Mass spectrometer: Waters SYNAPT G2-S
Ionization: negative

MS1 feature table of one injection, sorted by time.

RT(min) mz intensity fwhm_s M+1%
13.27 552.856 6.4e3 25 11
13.27 620.843 6.3e3 20 -
13.27 484.869 5.7e3 40 10
13.27 688.829 5.6e3 17 11
13.27 756.818 5.3e3 17 16
13.27 772.790 5.2e3 17 19
13.27 840.777 4.8e3 17 -
13.27 704.803 4.6e3 20 19
13.27 264.934 4.6e3 129 -
13.27 788.764 3.9e3 20 21
13.27 636.817 3.9e3 33 17
13.27 720.777 3.3e3 28 14
13.27 416.881 3.2e3 149 -
13.27 568.829 3.1e3 40 -
13.27 348.894 2.4e3 129 -
13.27 652.789 2.2e3 25 -
13.27 804.737 2.1e3 25 -
13.27 500.842 1.8e3 157 -
13.32 248.960 2.6e4 24 5
13.32 112.986 2.3e4 65 3
13.32 316.947 1.7e4 32 5
13.32 384.934 1.1e4 20 10
13.32 180.973 8.9e3 72 -
13.32 452.921 7.8e3 17 -
13.32 604.869 5.7e3 17 8
13.32 824.803 4.7e3 17 22
13.32 520.908 4.1e3 17 -
13.32 672.856 4.0e3 17 14
13.32 740.843 3.3e3 17 -
13.32 588.896 3.0e3 17 -
13.32 808.830 2.1e3 17 -
13.32 238.931 1.6e3 234 -
13.40 394.889 1.5e3 28 -
13.46 174.956 2.2e4 28 -
13.46 325.183 2.5e3 28 29
13.46 134.866 2.0e3 17 -
13.46 194.905 1.6e3 48 -
13.46 157.931 1.5e3 12 -
13.54 116.928 2.9e4 13 -
13.54 130.966 6.3e3 36 -
13.54 146.962 3.6e3 25 -
13.54 117.929 3.2e3 21 -
13.54 200.881 1.9e3 13 -
13.54 238.077 1.5e3 20 -
13.60 224.061 1.6e3 20 30
13.60 168.989 1.5e3 20 -
13.74 262.858 2.2e3 31 -
13.74 146.938 1.7e3 31 -
13.79 145.931 1.6e4 36 4
13.79 235.926 7.5e3 36 8
13.79 352.853 6.2e3 28 10
13.79 101.941 4.9e3 33 -
13.79 420.840 4.6e3 28 16
13.79 356.830 2.6e3 36 24
13.79 207.931 2.4e3 52 -
13.87 195.913 4.0e3 52 11
13.93 424.817 2.4e3 31 18
